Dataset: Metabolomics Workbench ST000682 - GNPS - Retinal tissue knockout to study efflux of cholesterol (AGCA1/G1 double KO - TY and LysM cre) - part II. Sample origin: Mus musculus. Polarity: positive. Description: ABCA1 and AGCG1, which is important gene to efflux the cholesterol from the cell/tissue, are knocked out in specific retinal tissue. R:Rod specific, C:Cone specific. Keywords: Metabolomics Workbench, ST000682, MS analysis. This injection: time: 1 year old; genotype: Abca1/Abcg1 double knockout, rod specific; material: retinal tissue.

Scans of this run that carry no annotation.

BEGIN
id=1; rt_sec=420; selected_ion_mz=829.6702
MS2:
pic 184.0720 / 16
pic 663.5640 / 5
pic 746.6033 / 100
pic 771.6081 / 10
pic 800.6091 / 39
pic 804.5802 / 14
pic 804.6481 / 19
pic 829.6700 / 12
END

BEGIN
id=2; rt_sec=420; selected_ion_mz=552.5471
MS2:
pic 252.2683 / 8
pic 264.2690 / 80
pic 282.2799 / 11
pic 504.5131 / 3
pic 516.5063 / 13
pic 534.5246 / 100
END

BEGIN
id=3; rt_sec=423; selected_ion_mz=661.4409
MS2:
pic 252.2677 / 10
pic 264.2697 / 100
pic 270.2827 / 2
pic 282.2793 / 13
pic 504.5102 / 2
pic 516.5148 / 7
pic 534.5260 / 66
pic 661.4420 / 8
END

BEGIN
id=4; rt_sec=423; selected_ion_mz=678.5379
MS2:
pic 252.2712 / 6
pic 264.2685 / 88
pic 282.2783 / 13
pic 493.2476 / 5
pic 504.5161 / 3
pic 516.5140 / 6
pic 534.5219 / 100
pic 537.5233 / 21
pic 549.3047 / 5
pic 549.3267 / 3
pic 605.3757 / 12
pic 661.4395 / 47
pic 678.5383 / 16
END

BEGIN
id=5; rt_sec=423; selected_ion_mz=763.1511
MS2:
pic 86.0977 / 3
pic 124.9999 / 7
pic 184.0729 / 100
pic 185.0752 / 22
pic 313.2760 / 3
pic 339.2910 / 6
pic 364.2640 / 3
pic 561.5281 / 3
pic 702.5456 / 11
pic 760.1661 / 3
pic 761.1729 / 7
END

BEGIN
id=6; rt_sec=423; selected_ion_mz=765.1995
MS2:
pic 124.9997 / 3
pic 184.0732 / 100
pic 185.0764 / 25
pic 186.0779 / 12
pic 762.6026 / 16
pic 763.6065 / 74
END

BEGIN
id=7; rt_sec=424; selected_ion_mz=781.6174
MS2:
pic 184.0732 / 22
pic 185.0753 / 9
pic 186.0779 / 5
pic 763.6071 / 7
pic 764.6072 / 23
pic 765.6127 / 100
END

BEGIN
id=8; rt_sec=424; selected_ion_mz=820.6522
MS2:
pic 184.0732 / 15
pic 623.5047 / 3
pic 762.6008 / 100
pic 764.5225 / 2
pic 764.6082 / 2
pic 765.6127 / 9
pic 781.6007 / 2
pic 820.6420 / 33
END

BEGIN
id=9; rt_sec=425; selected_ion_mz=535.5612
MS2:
pic 252.2678 / 9
pic 253.2719 / 9
pic 264.2690 / 100
pic 265.2722 / 89
pic 270.2772 / 2
pic 282.2792 / 12
pic 283.2831 / 13
pic 505.5140 / 7
pic 516.5137 / 13
pic 517.5171 / 21
END

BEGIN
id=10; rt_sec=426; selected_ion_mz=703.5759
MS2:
pic 184.0731 / 2
pic 252.2676 / 2
pic 253.2691 / 2
pic 264.2678 / 27
pic 265.2721 / 29
pic 267.2843 / 2
pic 279.2691 / 3
pic 280.2710 / 3
pic 282.2774 / 4
pic 283.2832 / 6
pic 311.2575 / 4
pic 312.2627 / 5
pic 313.2733 / 20
pic 314.2764 / 20
pic 339.2890 / 68
pic 340.2928 / 77
pic 364.2610 / 33
pic 365.2639 / 32
pic 390.2752 / 10
pic 391.2814 / 10
pic 392.2887 / 3
pic 462.2949 / 4
pic 463.3006 / 6
pic 505.5218 / 3
pic 516.5187 / 2
pic 517.5181 / 9
pic 535.5264 / 100
pic 561.5258 / 4
pic 562.5274 / 45
pic 685.5369 / 5
END

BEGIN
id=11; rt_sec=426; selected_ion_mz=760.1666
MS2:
pic 184.0732 / 100
pic 185.0759 / 8
pic 313.2748 / 5
pic 314.2766 / 5
pic 339.2896 / 16
pic 340.2932 / 19
pic 364.2616 / 9
pic 365.2635 / 7
pic 390.2761 / 2
pic 391.2786 / 2
pic 535.5251 / 14
pic 562.5224 / 15
pic 703.5472 / 87
pic 758.1988 / 3
END

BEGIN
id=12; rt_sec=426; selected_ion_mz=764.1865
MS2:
pic 124.9998 / 3
pic 184.0731 / 100
pic 185.0761 / 28
pic 186.0777 / 10
pic 579.5341 / 2
pic 760.6074 / 17
pic 761.6089 / 37
pic 762.1686 / 4
pic 762.6013 / 25
END

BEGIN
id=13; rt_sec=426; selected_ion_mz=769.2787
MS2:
pic 184.0735 / 35
pic 185.0765 / 9
pic 186.0767 / 4
pic 628.5392 / 5
pic 763.6025 / 15
pic 764.6089 / 100
END

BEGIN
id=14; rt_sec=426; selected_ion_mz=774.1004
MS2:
pic 184.0728 / 13
pic 185.0749 / 2
pic 628.5375 / 15
pic 762.5986 / 2
pic 763.6059 / 18
pic 764.6074 / 100
pic 769.5574 / 13
END

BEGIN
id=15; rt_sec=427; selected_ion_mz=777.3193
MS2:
pic 294.3161 / 5
pic 295.3196 / 2
pic 307.3003 / 6
pic 308.3043 / 4
pic 385.2744 / 100
pic 386.2779 / 70
pic 392.2927 / 61
pic 393.2971 / 40
pic 466.3295 / 2
pic 467.3303 / 2
pic 508.2846 / 6
pic 509.2880 / 9
pic 635.5406 / 7
pic 636.5441 / 48
pic 759.5539 / 8
pic 775.0854 / 4
END

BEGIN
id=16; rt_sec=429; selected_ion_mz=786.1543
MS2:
pic 184.0721 / 75
pic 185.0758 / 4
pic 574.5159 / 100
pic 610.5903 / 10
pic 762.6019 / 9
pic 784.5820 / 13
END

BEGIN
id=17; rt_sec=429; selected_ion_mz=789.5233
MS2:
pic 86.0974 / 3
pic 124.9996 / 8
pic 184.0724 / 100
pic 184.8565 / 6
pic 184.9619 / 5
pic 185.0745 / 36
pic 505.3457 / 2
pic 524.3703 / 3
pic 525.3736 / 5
pic 606.5527 / 3
pic 786.6206 / 3
pic 787.1035 / 22
END

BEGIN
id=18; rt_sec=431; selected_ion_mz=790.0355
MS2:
pic 86.0973 / 2
pic 125.0000 / 5
pic 184.0732 / 100
pic 185.0760 / 24
pic 264.2691 / 2
pic 339.2898 / 3
pic 534.5244 / 6
pic 728.5604 / 10
pic 787.0972 / 5
END

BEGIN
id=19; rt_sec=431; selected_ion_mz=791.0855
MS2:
pic 125.0000 / 3
pic 184.0733 / 100
pic 185.0763 / 27
pic 186.0778 / 12
pic 788.1025 / 2
END

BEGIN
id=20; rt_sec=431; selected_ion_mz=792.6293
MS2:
pic 184.0734 / 13
pic 185.0767 / 6
pic 186.0782 / 5
pic 187.0811 / 1
pic 651.5341 / 22
pic 790.0939 / 1
pic 790.6243 / 22
pic 792.6231 / 100
END

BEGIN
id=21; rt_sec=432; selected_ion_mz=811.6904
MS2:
pic 146.9808 / 3
pic 184.0734 / 100
pic 185.0770 / 2
pic 606.5486 / 6
pic 627.5309 / 3
pic 628.5345 / 18
pic 651.5353 / 18
pic 751.5238 / 2
pic 752.5286 / 29
pic 790.6202 / 3
pic 791.6216 / 2
pic 792.5352 / 4
pic 792.6275 / 59
pic 793.6547 / 4
pic 809.0768 / 3
END

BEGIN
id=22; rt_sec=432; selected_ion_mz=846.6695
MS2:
pic 184.0732 / 14
pic 788.6137 / 100
pic 811.6559 / 12
pic 846.6688 / 22
END

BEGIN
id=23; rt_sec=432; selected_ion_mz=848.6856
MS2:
pic 184.0734 / 20
pic 185.0773 / 2
pic 788.6169 / 100
pic 789.6139 / 9
pic 790.6230 / 60
pic 846.6680 / 13
pic 848.6749 / 15
END

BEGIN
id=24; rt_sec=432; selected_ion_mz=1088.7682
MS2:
pic 184.0728 / 7
pic 788.6171 / 10
pic 789.6185 / 3
pic 790.6227 / 24
pic 846.6684 / 1
pic 848.6681 / 6
pic 958.6729 / 1
pic 1088.7666 / 100
END

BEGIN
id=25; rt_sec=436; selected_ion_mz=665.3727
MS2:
pic 215.1436 / 4
pic 223.0502 / 2
pic 224.0551 / 2
pic 271.2043 / 3
pic 272.2079 / 2
pic 279.1146 / 6
pic 280.1181 / 6
pic 281.1187 / 5
pic 282.1245 / 2
pic 335.1766 / 5
pic 336.1806 / 3
pic 337.1826 / 4
pic 338.1852 / 2
pic 391.2834 / 2
pic 515.4148 / 5
pic 567.2642 / 9
pic 605.3130 / 22
pic 608.3235 / 100
pic 623.3232 / 29
pic 665.3735 / 7
END

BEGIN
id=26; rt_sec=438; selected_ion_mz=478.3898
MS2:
pic 59.0633 / 3
pic 88.1137 / 100
pic 279.0931 / 9
pic 337.1082 / 5
pic 337.2157 / 25
pic 337.2572 / 4
pic 337.2766 / 2
pic 478.3952 / 25
END

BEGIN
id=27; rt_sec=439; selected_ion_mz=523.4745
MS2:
pic 57.0730 / 21
pic 67.0597 / 5
pic 85.0983 / 3
pic 123.1142 / 10
pic 167.9947 / 7
pic 212.1412 / 8
pic 236.1414 / 18
pic 337.2111 / 89
pic 405.2295 / 6
pic 461.3562 / 6
pic 478.2455 / 19
pic 478.3704 / 65
pic 478.3933 / 100
END

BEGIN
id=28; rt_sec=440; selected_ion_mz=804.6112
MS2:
pic 184.0724 / 10
pic 605.5442 / 9
pic 655.5654 / 100
pic 659.5717 / 4
pic 744.5862 / 3
pic 746.5862 / 10
pic 757.5127 / 3
pic 796.5793 / 19
pic 800.5636 / 18
pic 800.6513 / 29
pic 804.6173 / 44
END

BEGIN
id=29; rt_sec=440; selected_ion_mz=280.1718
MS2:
pic 121.0286 / 5
pic 122.0316 / 4
pic 149.0233 / 100
pic 150.0266 / 99
pic 205.0864 / 6
pic 206.0888 / 15
END

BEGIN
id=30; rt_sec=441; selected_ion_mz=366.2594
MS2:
pic 88.1134 / 98
pic 149.0232 / 17
pic 150.0267 / 17
pic 206.0914 / 4
pic 280.0963 / 2
pic 280.1614 / 4
pic 301.1418 / 100
pic 366.2637 / 8
END

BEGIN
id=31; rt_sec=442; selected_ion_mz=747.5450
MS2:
pic 184.0733 / 5
pic 313.2745 / 13
pic 385.2746 / 3
pic 605.5512 / 8
pic 606.5532 / 100
pic 623.5018 / 2
pic 641.5138 / 3
pic 658.5416 / 9
END

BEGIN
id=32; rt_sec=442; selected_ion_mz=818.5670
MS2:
pic 184.0724 / 5
pic 385.2711 / 4
pic 389.3025 / 2
pic 631.5685 / 3
pic 632.5693 / 4
pic 635.5406 / 2
pic 639.5750 / 80
pic 733.5220 / 2
pic 760.5854 / 13
pic 772.5992 / 3
pic 773.6285 / 9
pic 776.5432 / 10
pic 776.6166 / 64
pic 780.5912 / 100
pic 818.5728 / 53
END

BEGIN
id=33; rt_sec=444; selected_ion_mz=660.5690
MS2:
pic 223.0513 / 4
pic 271.2044 / 4
pic 279.1143 / 13
pic 294.2320 / 3
pic 297.1266 / 2
pic 311.2358 / 3
pic 312.2395 / 5
pic 313.2725 / 25
pic 314.2776 / 36
pic 315.2804 / 18
pic 335.1771 / 9
pic 385.2732 / 3
pic 386.2782 / 6
pic 387.2786 / 5
pic 549.2548 / 3
pic 588.5325 / 6
pic 605.3165 / 100
pic 605.5020 / 3
pic 605.5446 / 3
pic 625.5090 / 11
pic 643.5183 / 17
END

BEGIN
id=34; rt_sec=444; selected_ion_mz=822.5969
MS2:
pic 184.0726 / 3
pic 663.4958 / 100
pic 681.5794 / 30
pic 764.6038 / 3
pic 822.6070 / 49
END

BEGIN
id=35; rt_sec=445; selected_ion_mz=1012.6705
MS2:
pic 184.0726 / 5
pic 829.6095 / 6
pic 953.5917 / 10
pic 990.6937 / 100
pic 1012.6751 / 85
END

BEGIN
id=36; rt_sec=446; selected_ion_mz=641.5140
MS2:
pic 293.2297 / 2
pic 311.2572 / 53
pic 313.2732 / 80
pic 339.2968 / 2
pic 385.2774 / 2
pic 549.4871 / 91
pic 567.4995 / 6
pic 584.4249 / 2
pic 584.4597 / 2
pic 584.5273 / 38
pic 623.5018 / 3
pic 641.5078 / 100
END

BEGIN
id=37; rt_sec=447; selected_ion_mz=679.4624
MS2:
pic 59.0621 / 5
pic 264.2703 / 3
pic 293.2261 / 2
pic 311.2536 / 11
pic 313.2741 / 18
pic 548.5282 / 2
pic 548.5508 / 4
pic 549.4832 / 25
pic 566.5565 / 3
pic 567.4878 / 3
pic 581.5361 / 2
pic 584.5232 / 13
pic 623.5216 / 2
pic 641.2901 / 2
pic 641.4156 / 3
pic 641.5090 / 84
pic 641.5988 / 3
pic 641.6464 / 2
pic 653.4353 / 2
pic 653.5323 / 8
pic 653.6461 / 49
pic 662.4429 / 2
pic 679.4709 / 100
END

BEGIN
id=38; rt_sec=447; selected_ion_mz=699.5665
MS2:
pic 59.0630 / 32
pic 311.2537 / 5
pic 313.2693 / 5
pic 548.5439 / 3
pic 549.4927 / 16
pic 567.4774 / 2
pic 579.5463 / 4
pic 581.5416 / 2
pic 584.5156 / 4
pic 601.5167 / 6
pic 641.5079 / 50
pic 653.5729 / 2
pic 653.6011 / 2
pic 653.6479 / 20
pic 662.4288 / 2
pic 679.3638 / 26
pic 679.4717 / 100
pic 679.5795 / 4
pic 679.6395 / 9
pic 679.6804 / 4
pic 699.5640 / 73
END

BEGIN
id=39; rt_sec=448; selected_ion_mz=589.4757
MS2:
pic 59.0600 / 14
pic 195.0693 / 25
pic 219.0531 / 3
pic 279.0880 / 4
pic 337.1168 / 12
pic 337.1363 / 8
pic 337.2090 / 100
pic 337.2762 / 21
pic 337.3592 / 8
pic 589.4766 / 69
END

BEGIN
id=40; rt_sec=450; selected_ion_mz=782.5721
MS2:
pic 184.0730 / 31
pic 641.5834 / 3
pic 704.5591 / 4
pic 748.5232 / 4
pic 748.6209 / 100
pic 782.5776 / 38
END
